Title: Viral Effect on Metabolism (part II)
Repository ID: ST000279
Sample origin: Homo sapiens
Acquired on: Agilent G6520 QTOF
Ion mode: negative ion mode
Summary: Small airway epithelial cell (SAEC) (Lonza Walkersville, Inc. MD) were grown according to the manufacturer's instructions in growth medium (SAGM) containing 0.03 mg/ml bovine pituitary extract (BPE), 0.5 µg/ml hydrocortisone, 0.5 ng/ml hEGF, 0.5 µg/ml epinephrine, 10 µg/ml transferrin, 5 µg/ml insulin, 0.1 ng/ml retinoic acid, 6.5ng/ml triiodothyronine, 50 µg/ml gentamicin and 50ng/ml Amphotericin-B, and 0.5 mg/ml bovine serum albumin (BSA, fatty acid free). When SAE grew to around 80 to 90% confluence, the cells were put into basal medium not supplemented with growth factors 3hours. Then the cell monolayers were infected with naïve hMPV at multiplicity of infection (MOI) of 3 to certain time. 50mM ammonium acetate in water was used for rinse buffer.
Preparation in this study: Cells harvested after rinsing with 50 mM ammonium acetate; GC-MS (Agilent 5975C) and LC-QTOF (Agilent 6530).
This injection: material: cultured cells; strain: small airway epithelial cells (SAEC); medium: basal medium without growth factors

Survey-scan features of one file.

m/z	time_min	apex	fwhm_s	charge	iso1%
334.143	15.18	1.1e3	36	-	-
261.126	15.18	1.1e3	26	-	-
511.277	15.18	9.1e2	7	-	-
391.250	15.19	1.6e3	107	-	-
423.274	15.19	1.1e3	32	-	-
499.283	15.19	1.0e3	19	-	-
360.066	15.19	9.1e2	6	-	-
516.298	15.19	9.1e2	35	-	-
260.107	15.21	2.2e3	11	-	-
445.281	15.21	1.0e3	8	-	-
460.307	15.23	1.1e3	9	-	-
230.993	15.24	1.2e3	22	-	-
375.179	15.24	1.1e3	28	-	-
195.034	15.24	1.0e3	13	-	-
592.325	15.24	9.9e2	20	-	-
565.319	15.24	9.7e2	51	-	-
359.200	15.24	9.6e2	40	-	-
406.246	15.24	9.6e2	20	-	-
291.101	15.26	1.4e3	48	-	-
235.180	15.28	1.7e3	9	-	-
488.282	15.28	1.2e3	35	-	-
217.097	15.28	1.0e3	12	-	-
637.346	15.28	9.6e2	48	-	-
517.285	15.28	9.5e2	8	-	-
271.080	15.28	9.2e2	42	-	-
337.236	15.28	9.1e2	29	-	-
365.233	15.29	1.6e3	18	-	-
404.231	15.29	1.1e3	158	-	-
192.905	15.29	9.9e2	20	-	-
477.323	15.29	9.3e2	15	-	-
209.069	15.31	1.7e3	90	-	-
446.257	15.31	9.4e2	10	-	-
489.282	15.33	2.2e3	30	-	-
463.283	15.33	1.7e3	42	-	-
255.025	15.33	1.2e3	41	-	-
351.092	15.33	1.2e3	41	-	-
313.052	15.34	2.5e3	11	1	27
366.985	15.34	2.0e3	10	-	-
304.169	15.34	1.5e3	43	-	-
583.346	15.34	1.3e3	88	-	-
288.975	15.34	1.0e3	21	-	-
262.077	15.36	1.1e3	25	-	-
499.280	15.36	9.7e2	38	-	-
155.947	15.38	1.6e3	46	-	-
144.067	15.39	1.4e3	8	-	-
261.126	15.39	1.1e3	28	-	-
513.289	15.39	9.1e2	9	-	-
128.035	15.41	1.4e3	10	-	-
345.089	15.41	1.3e3	15	-	-
272.150	15.41	1.2e3	16	-	-
419.259	15.41	9.4e2	11	-	-
409.279	15.41	9.3e2	46	-	-
188.939	15.43	2.2e3	57	-	-
445.280	15.43	9.5e2	8	-	-
130.051	15.43	9.4e2	8	-	-
203.068	15.43	9.3e2	17	-	-
255.125	15.44	1.1e3	11	-	-
325.168	15.46	1.5e3	12	-	-
237.092	15.46	1.2e3	36	-	-
474.273	15.46	1.0e3	16	-	-
188.977	15.48	1.1e3	4	-	-
297.200	15.48	1.1e3	21	-	-
156.948	15.49	1.6e3	44	-	-
253.218	15.49	1.1e3	9	-	-
194.983	15.49	9.6e2	11	-	-
330.983	15.51	9.7e2	18	-	-
187.098	15.53	2.4e3	11	-	-
613.140	15.53	2.3e3	11	1	34
318.264	15.53	1.1e3	18	-	-
609.359	15.53	1.1e3	10	-	-
210.916	15.54	1.3e3	41	-	-
132.936	15.56	1.9e3	162	-	-
135.021	15.56	1.1e3	9	-	-
375.179	15.56	9.3e2	70	-	-
173.080	15.58	1.1e3	14	-	-
145.049	15.58	9.6e2	14	-	-
300.048	15.59	1.4e3	9	-	-
170.969	15.61	9.6e2	8	-	-
154.991	15.63	2.4e3	7	-	-
152.046	15.63	2.1e3	8	-	-
236.989	15.63	1.7e3	9	-	-
190.016	15.64	1.3e3	11	-	-
194.940	15.68	1.8e3	31	-	-
450.312	15.71	1.5e3	63	-	-
271.019	15.71	1.0e3	18	-	-
302.536	15.73	1.2e3	4	-	-
515.285	15.74	9.8e2	28	-	-
423.276	15.78	1.3e3	52	-	-
650.035	15.78	9.3e2	10	-	-
385.093	15.78	9.3e2	26	-	-
409.277	15.78	9.1e2	21	-	-
365.228	15.79	1.2e3	7	-	-
418.249	15.79	1.0e3	18	-	-
276.220	15.79	9.9e2	45	-	-
666.011	15.79	9.4e2	11	-	-
253.067	15.81	1.3e3	20	-	-
330.986	15.81	9.8e2	18	-	-
156.946	15.83	1.3e3	20	-	-
274.052	15.83	1.0e3	18	-	-
784.149	15.84	1.1e3	11	-	-
